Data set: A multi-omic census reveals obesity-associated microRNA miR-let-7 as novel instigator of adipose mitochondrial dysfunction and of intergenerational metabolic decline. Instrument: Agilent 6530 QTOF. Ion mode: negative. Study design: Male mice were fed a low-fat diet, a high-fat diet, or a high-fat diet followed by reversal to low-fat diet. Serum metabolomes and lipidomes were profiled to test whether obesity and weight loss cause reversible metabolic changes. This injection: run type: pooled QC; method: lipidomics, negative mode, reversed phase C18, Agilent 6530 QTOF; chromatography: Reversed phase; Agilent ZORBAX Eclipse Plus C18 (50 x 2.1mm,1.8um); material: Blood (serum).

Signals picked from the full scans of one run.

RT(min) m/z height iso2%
6.85 101.019 1.4e3 -
6.85 449.001 1.3e3 -
6.85 158.938 1.3e3 -
6.85 217.161 1.2e3 -
6.85 223.180 1.1e3 -
6.86 638.572 1.8e3 -
6.86 195.082 1.6e3 -
6.86 454.118 1.4e3 -
6.86 856.684 1.2e3 -
6.86 613.003 1.2e3 -
6.87 623.571 2.4e3 -
6.87 309.176 2.0e3 -
6.87 470.034 1.1e3 -
6.88 179.056 2.0e3 -
6.88 340.127 1.5e3 -
6.88 225.010 1.4e3 -
6.88 288.013 1.2e3 -
6.88 280.980 1.2e3 -
6.88 362.981 1.1e3 -
6.88 409.311 1.1e3 -
6.88 294.182 1.1e3 -
6.89 353.205 1.7e3 -
6.89 253.033 1.6e3 -
6.89 311.172 1.1e3 -
6.89 160.062 1.1e3 -
6.90 306.028 2.2e3 -
6.90 956.666 1.4e3 -
6.90 750.582 1.3e3 -
6.90 695.536 2.5e3 -
6.90 696.597 2.0e3 -
6.90 221.002 1.1e3 -
6.91 696.606 2.1e3 -
6.91 624.577 1.1e3 -
6.93 580.395 2.5e3 -
6.95 288.017 1.4e3 -
6.95 241.219 1.2e3 -
6.95 511.349 1.3e3 -
6.96 858.662 2.0e3 -
6.96 664.587 1.5e3 -
6.96 581.392 1.2e3 -
6.96 1023.693 1.2e3 -
6.96 956.691 1.1e3 -
6.97 906.668 1.3e3 -
6.98 1006.679 1.3e3 -
6.99 1173.761 3.1e3 -
6.99 941.689 2.7e3 -
6.99 882.662 2.0e3 -
6.99 875.683 1.9e3 -
6.99 946.655 1.5e3 -
7.00 910.659 2.4e3 -
7.00 850.652 1.5e3 -
7.00 956.701 1.5e3 -
7.00 862.617 1.4e3 -
7.00 269.092 1.4e3 -
7.00 321.002 1.3e3 -
7.00 914.604 1.1e3 -
7.00 841.635 2.2e3 -
7.00 940.646 1.4e3 -
7.00 138.022 1.2e3 -
7.01 905.695 1.3e3 -
7.02 792.862 1.6e3 -
7.02 656.883 1.5e3 -
7.02 138.020 1.3e3 -
7.02 883.663 1.1e3 -
7.04 867.651 1.4e3 -
7.05 885.690 1.2e3 -
7.05 223.140 1.7e3 -
7.06 890.669 3.1e3 26
7.07 812.664 2.4e3 -
7.07 721.544 2.3e3 -
7.07 884.578 2.1e3 -
7.07 884.666 1.6e3 -
7.07 284.269 1.1e3 -
7.08 409.403 1.5e3 -
7.09 653.490 1.1e3 -
7.10 754.576 1.9e3 -
7.10 768.595 1.2e3 -
7.10 860.578 2.2e3 -
7.10 677.530 1.4e3 -
7.10 701.531 1.3e3 -
7.11 421.156 2.1e3 -
7.11 352.212 1.3e3 -
7.11 159.077 1.3e3 -
7.11 297.081 1.2e3 -
7.12 158.938 1.3e3 -
7.13 101.000 2.4e3 -
7.13 794.614 1.7e3 -
7.13 269.089 1.4e3 -
7.14 880.663 1.5e3 -
7.14 716.596 1.5e3 -
7.14 722.623 1.3e3 -
7.14 118.970 1.2e3 -
7.14 212.099 1.2e3 -
7.14 340.127 1.2e3 -
7.15 886.597 3.0e3 23
7.15 223.140 1.8e3 -
7.15 828.609 1.7e3 -
7.15 684.612 1.6e3 -
7.15 838.593 1.4e3 -
7.15 225.010 1.4e3 -
7.16 944.604 1.5e3 -
7.16 269.093 1.5e3 -
7.16 624.590 1.1e3 -
7.17 795.616 1.3e3 -
7.17 444.985 1.1e3 -
7.17 690.587 1.1e3 -
7.18 225.015 1.4e3 -
7.18 337.230 1.4e3 -
7.18 1026.598 1.4e3 -
7.19 592.566 2.5e3 -
7.19 179.058 1.5e3 -
7.19 311.168 1.4e3 -
7.19 983.010 1.2e3 -
7.19 638.569 1.2e3 -
7.19 301.008 1.1e3 -
7.19 240.978 1.1e3 -
7.19 113.071 2.9e3 -
7.19 171.096 1.2e3 -
7.20 682.605 1.9e3 -
7.20 900.673 1.1e3 -
7.20 690.596 1.1e3 -
7.21 707.563 1.6e3 -
7.21 160.974 1.5e3 -
7.21 337.225 1.2e3 -
7.22 423.143 1.3e3 -
7.22 397.227 1.1e3 -
7.24 160.061 1.2e3 -
7.24 572.430 1.9e3 -
7.24 1197.757 1.5e3 -
7.25 710.627 2.0e3 -
7.26 806.603 3.2e3 -
7.26 376.101 2.1e3 -
7.26 341.111 2.0e3 -
7.26 764.601 1.4e3 -
7.26 253.032 1.3e3 -
7.26 146.972 1.1e3 -
7.27 682.596 2.0e3 -
7.27 871.684 1.7e3 -
7.27 297.083 1.3e3 -
7.28 233.028 1.4e3 -
7.29 223.140 1.9e3 -
7.29 807.608 1.5e3 -
7.29 618.582 3.2e3 -
7.29 1037.712 1.9e3 -
7.29 664.587 1.5e3 -
7.29 340.125 1.5e3 -
7.29 709.609 1.2e3 -
7.30 223.179 1.3e3 -
7.30 403.006 1.2e3 -
7.30 98.942 1.1e3 -
7.31 916.707 1.4e3 -
7.31 155.028 1.3e3 -
7.32 1119.714 1.5e3 -
7.33 697.544 2.3e3 -
7.33 942.687 1.6e3 -
7.33 253.032 1.3e3 -
7.34 489.282 2.0e3 -
7.34 878.668 1.3e3 -
7.34 375.178 1.2e3 -
7.34 886.696 2.6e3 67
7.34 288.016 1.2e3 -
7.35 113.989 1.9e3 -
7.35 970.710 1.2e3 -
7.36 864.664 1.8e3 55
7.38 309.174 2.2e3 -
7.39 174.002 1.7e3 -
7.39 321.000 1.3e3 -
7.39 171.098 1.1e3 -
7.39 217.121 2.2e3 -
7.39 283.033 2.1e3 -
7.39 827.680 1.8e3 -
7.39 430.158 1.1e3 -
7.40 195.081 1.4e3 -
7.40 423.136 1.3e3 -
7.40 241.216 1.2e3 -
7.40 269.244 1.2e3 -
7.40 159.108 1.1e3 -
7.41 447.033 1.3e3 -
7.42 826.677 3.1e3 -
7.43 657.564 1.7e3 -
7.43 403.004 1.5e3 -
7.43 530.463 1.5e3 -
7.43 737.594 1.3e3 -
7.43 440.999 1.2e3 -
7.44 489.276 1.6e3 -
7.44 118.969 1.2e3 -
7.45 220.998 1.7e3 -
7.45 382.012 1.4e3 -
7.45 403.124 1.1e3 -
7.46 708.607 2.1e3 -
7.46 684.610 1.7e3 -
7.46 808.642 1.5e3 -
7.46 311.170 1.2e3 -
7.47 101.002 2.6e3 -
7.47 798.593 1.8e3 -
7.47 365.031 1.1e3 -
7.48 798.600 2.2e3 -
7.48 729.636 1.3e3 -
7.48 219.005 1.6e3 -
7.48 701.020 1.2e3 -
